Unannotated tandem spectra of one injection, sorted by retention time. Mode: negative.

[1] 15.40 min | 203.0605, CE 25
Peak m/z	I(rel)
114.9377	7
118.9654	9
156.9994	5
158.9966	5
160.8923	4
161.0130	100
203.0604	25

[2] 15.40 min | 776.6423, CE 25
Peak m/z	I(rel)
108.0443	6
112.9849	100
126.9046	15
198.7899	6
215.2442	12
253.2185	35
255.2326	14
513.7186	7
716.5249	16

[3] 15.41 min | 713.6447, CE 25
Peak m/z	I(rel)
278.0563	94
301.9022	100
370.9549	98
422.1805	90
709.9047	93

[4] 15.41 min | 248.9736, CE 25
Peak m/z	I(rel)
112.9849	100
180.9104	4
248.9740	71

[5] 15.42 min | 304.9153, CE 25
Peak m/z	I(rel)
146.9608	17
174.9559	100
304.9145	4

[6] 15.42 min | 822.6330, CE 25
Peak m/z	I(rel)
83.5530	10
115.6460	11
115.9199	99
158.9753	100
201.2895	11

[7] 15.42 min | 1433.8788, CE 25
Peak m/z	I(rel)
106.8763	12
113.0858	11
152.9954	24
253.2182	100
389.2126	23
535.2803	13
656.0064	10
787.6477	12
801.4085	28
804.5747	11
1346.4382	11
1365.8745	56

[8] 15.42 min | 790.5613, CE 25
Peak m/z	I(rel)
126.9045	100
215.7842	9
255.2339	20
267.2330	6
281.2501	17
309.2774	6
380.9016	6
406.4577	6
512.7997	6
554.1278	6
623.5537	6
730.5684	13

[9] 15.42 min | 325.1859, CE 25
Peak m/z	I(rel)
104.9530	3
144.9035	2
146.9602	4
189.0083	24
279.8566	2
325.1851	100

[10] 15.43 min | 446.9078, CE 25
Peak m/z	I(rel)
174.9559	100
213.5311	5
242.9441	40

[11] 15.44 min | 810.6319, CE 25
Peak m/z	I(rel)
76.0036	9
86.1117	10
115.9201	100
158.9753	57
215.1970	20
215.2174	12
281.2496	22
342.9947	11
606.3016	9
638.0955	9

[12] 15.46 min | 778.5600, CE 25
Peak m/z	I(rel)
99.0576	6
112.9851	9
126.9044	100
255.2336	13
301.9503	10
341.2466	5
479.3712	6
718.5406	7

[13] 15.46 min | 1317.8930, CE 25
Peak m/z	I(rel)
78.9582	23
152.9959	47
188.0371	11
199.1694	15
227.2017	21
253.2179	100
299.0080	10
344.1141	11
389.2102	35
623.1830	11
643.4315	15
657.3773	11
862.0291	11
1068.3492	12

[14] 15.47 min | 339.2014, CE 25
Peak m/z	I(rel)
103.1428	3
114.9376	4
134.9764	4
202.9665	4
203.9356	5
209.9286	3
254.0139	4
274.7446	3
339.2008	100

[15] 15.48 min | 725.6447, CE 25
Peak m/z	I(rel)
91.9416	35
214.0156	100
337.2636	33
345.0449	36

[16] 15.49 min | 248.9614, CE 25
Peak m/z	I(rel)
112.9849	100
180.9105	3

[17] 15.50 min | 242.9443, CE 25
Peak m/z	I(rel)
146.9608	27
174.9559	100

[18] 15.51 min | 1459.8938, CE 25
Peak m/z	I(rel)
78.9584	11
152.9960	28
197.9418	11
216.8070	15
253.2175	100
279.2320	42
389.2131	17
409.3758	10
415.2231	11
443.2831	9
538.6625	11
801.4163	18
827.4305	15
907.2188	11
1391.9087	50

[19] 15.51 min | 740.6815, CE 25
Peak m/z	I(rel)
89.0235	67
114.9097	18
177.0432	23
694.6722	100

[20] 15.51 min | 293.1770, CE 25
Peak m/z	I(rel)
89.0236	51
137.1619	9
156.8957	20
156.9984	17
157.0115	53
202.1096	9
217.8435	12
221.1551	69
226.0813	10
236.1056	100
238.2910	11
250.9206	14
293.1786	60

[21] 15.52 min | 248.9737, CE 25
Peak m/z	I(rel)
112.9849	100
180.9102	3
248.9740	83

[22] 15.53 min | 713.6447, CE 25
Peak m/z	I(rel)
79.5236	63
83.7170	69
116.7518	67
270.7975	73
301.9052	100

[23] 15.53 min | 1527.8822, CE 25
Peak m/z	I(rel)
88.7821	18
109.4028	21
152.9956	21
253.2180	100
279.2352	34
287.2598	22
317.4929	20
389.2148	22
647.8078	21
1391.9019	35

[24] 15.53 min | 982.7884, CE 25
Peak m/z	I(rel)
95.0875	8
112.9852	11
253.2189	6
255.2327	15
281.2495	100
283.2657	30
314.1389	7
496.3600	7
641.3740	7
768.2415	8
838.3504	6
982.7843	42

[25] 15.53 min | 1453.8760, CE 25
Peak m/z	I(rel)
82.0643	40
96.1000	37
301.8986	100
340.8334	40
344.9477	53
436.9929	57
889.3936	55

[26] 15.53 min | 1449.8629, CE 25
Peak m/z	I(rel)
154.0611	37
180.0812	37
217.8387	40
253.2188	100
279.2360	73
315.7629	36
320.9393	40
467.0733	41
802.7217	43
968.3778	38

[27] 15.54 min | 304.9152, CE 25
Peak m/z	I(rel)
146.9607	15
174.9559	100
304.9150	4

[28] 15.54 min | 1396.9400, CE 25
Peak m/z	I(rel)
78.9581	37
152.9958	62
199.9845	9
253.2180	79
254.2215	26
279.2338	100
280.2369	21
389.2125	23
415.2263	24
426.3720	10
524.9136	9
669.4545	12
670.4496	21
834.0455	8

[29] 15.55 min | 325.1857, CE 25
Peak m/z	I(rel)
95.1333	2
104.9529	5
146.9611	6
174.9549	2
189.0079	27
237.1267	2
266.2418	2
325.1849	100

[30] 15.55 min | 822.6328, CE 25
Peak m/z	I(rel)
115.9201	100
158.9750	76
295.9394	12
780.5334	11
816.8810	13

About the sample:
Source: Homo sapiens
Instrument: ABI Sciex 6600 TripleTOF
Material: Cultured cells
Strain: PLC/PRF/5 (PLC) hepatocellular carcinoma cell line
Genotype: wild type
Sample: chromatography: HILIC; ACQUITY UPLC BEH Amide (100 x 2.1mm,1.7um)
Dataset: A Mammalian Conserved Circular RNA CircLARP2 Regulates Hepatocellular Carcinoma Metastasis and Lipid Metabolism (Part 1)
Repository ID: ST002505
